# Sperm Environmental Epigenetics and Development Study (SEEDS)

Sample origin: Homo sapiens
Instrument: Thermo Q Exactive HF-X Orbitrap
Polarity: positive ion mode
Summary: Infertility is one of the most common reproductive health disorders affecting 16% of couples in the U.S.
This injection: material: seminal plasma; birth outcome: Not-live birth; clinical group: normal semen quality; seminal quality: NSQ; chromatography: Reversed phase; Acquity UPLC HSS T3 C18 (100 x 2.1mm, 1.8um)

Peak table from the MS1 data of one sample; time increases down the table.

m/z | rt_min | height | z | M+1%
119.0856 | 9.27 | 1.5e6 | - | -
281.0861 | 9.27 | 1.2e6 | - | -
190.1438 | 9.27 | 1.1e6 | - | -
275.1164 | 9.27 | 9.2e5 | - | -
249.1073 | 9.27 | 8.3e5 | - | -
289.0957 | 9.27 | 7.9e5 | - | -
217.0471 | 9.30 | 4.0e6 | - | -
163.0390 | 9.30 | 2.4e6 | - | -
237.1095 | 9.30 | 2.2e6 | - | -
127.1118 | 9.30 | 2.1e6 | - | -
83.0855 | 9.30 | 2.0e6 | - | -
137.0962 | 9.30 | 1.8e6 | - | -
299.2004 | 9.32 | 2.8e6 | - | -
185.0574 | 9.32 | 1.5e6 | - | -
785.4196 | 9.35 | 2.2e7 | - | -
785.1688 | 9.35 | 2.1e7 | - | -
407.1740 | 9.35 | 1.7e7 | 1 | 19
784.9182 | 9.35 | 1.3e7 | - | -
423.1463 | 9.35 | 6.8e6 | - | -
347.1828 | 9.35 | 5.0e6 | - | -
307.1902 | 9.35 | 4.6e6 | - | -
279.1742 | 9.35 | 3.9e6 | - | -
413.1909 | 9.35 | 3.5e6 | - | -
289.1796 | 9.35 | 3.5e6 | - | -
271.1691 | 9.35 | 3.3e6 | - | -
273.1847 | 9.35 | 3.0e6 | - | -
369.2270 | 9.35 | 3.0e6 | - | -
287.2004 | 9.35 | 2.8e6 | - | -
243.1743 | 9.35 | 2.1e6 | - | -
373.1983 | 9.35 | 2.1e6 | - | -
269.1898 | 9.35 | 2.1e6 | - | -
482.3113 | 9.35 | 1.9e6 | - | -
225.1637 | 9.35 | 1.9e6 | - | -
163.0754 | 9.35 | 1.7e6 | - | -
109.0649 | 9.35 | 1.0e6 | - | -
157.1013 | 9.35 | 8.7e5 | - | -
201.1274 | 9.35 | 8.3e5 | - | -
205.1223 | 9.35 | 8.0e5 | - | -
389.1933 | 9.37 | 2.1e7 | 1 | 20
288.2168 | 9.37 | 1.7e7 | - | -
452.3006 | 9.37 | 4.8e6 | 1 | 23
825.9348 | 9.37 | 2.0e6 | 2 | 65
825.6840 | 9.37 | 1.3e6 | 2 | 162
434.2537 | 9.37 | 1.3e6 | - | -
405.1585 | 9.40 | 1.2e6 | 1 | 22
88.9684 | 9.40 | 8.2e5 | - | -
450.2850 | 9.42 | 9.2e6 | 1 | 23
496.2695 | 9.42 | 6.1e6 | 1 | 29
156.9528 | 9.42 | 8.6e5 | - | -
152.0085 | 9.42 | 6.4e5 | - | -
166.9849 | 9.45 | 2.3e7 | - | -
196.0029 | 9.45 | 2.2e7 | - | -
132.9583 | 9.45 | 1.6e7 | 1 | 2
134.1176 | 9.45 | 1.3e7 | - | -
134.9965 | 9.45 | 8.6e6 | - | -
162.9892 | 9.45 | 3.8e6 | - | -
154.9557 | 9.45 | 2.7e6 | - | -
241.1409 | 9.45 | 1.8e6 | - | -
811.6614 | 9.45 | 1.6e6 | 2 | 61
409.2195 | 9.45 | 1.4e6 | - | -
649.7320 | 9.45 | 1.3e6 | - | -
649.5307 | 9.45 | 1.3e6 | - | -
649.3295 | 9.45 | 1.3e6 | - | -
811.4099 | 9.45 | 1.1e6 | 2 | 147
649.9328 | 9.45 | 8.9e5 | - | -
80.9479 | 9.45 | 6.0e5 | - | -
371.1828 | 9.47 | 5.9e6 | - | -
807.5912 | 9.47 | 4.3e6 | - | -
649.1286 | 9.47 | 6.0e5 | - | -
868.7769 | 9.50 | 6.6e6 | - | -
807.7913 | 9.50 | 4.3e6 | - | -
807.9915 | 9.50 | 3.4e6 | - | -
313.1796 | 9.50 | 3.3e6 | 1 | 23
869.4455 | 9.50 | 2.5e6 | - | -
808.1919 | 9.50 | 2.0e6 | - | -
350.2042 | 9.52 | 1.7e6 | - | -
261.1848 | 9.54 | 2.1e7 | 1 | 19
231.1379 | 9.54 | 1.9e7 | - | -
287.2003 | 9.54 | 1.8e7 | - | -
273.1847 | 9.54 | 1.8e7 | 1 | 22
189.0910 | 9.54 | 1.7e7 | - | -
289.1796 | 9.54 | 1.7e7 | - | -
271.1691 | 9.54 | 1.6e7 | - | -
423.1463 | 9.54 | 1.5e7 | 1 | 26
269.1898 | 9.54 | 1.4e7 | - | -
91.0543 | 9.54 | 1.4e7 | - | -
213.1273 | 9.54 | 1.4e7 | - | -
263.2004 | 9.54 | 1.2e7 | 1 | 18
395.2403 | 9.54 | 1.2e7 | - | -
255.1742 | 9.54 | 1.1e7 | - | -
243.1743 | 9.54 | 1.1e7 | - | -
131.0856 | 9.54 | 1.1e7 | - | -
95.0856 | 9.54 | 9.5e6 | - | -
201.1274 | 9.54 | 8.6e6 | - | -
347.2216 | 9.54 | 8.6e6 | - | -
145.1013 | 9.54 | 8.6e6 | - | -
97.8005 | 9.54 | 8.5e6 | - | -
105.0700 | 9.54 | 8.0e6 | - | -
404.1280 | 9.54 | 8.0e6 | - | -
129.0699 | 9.54 | 7.8e6 | - | -
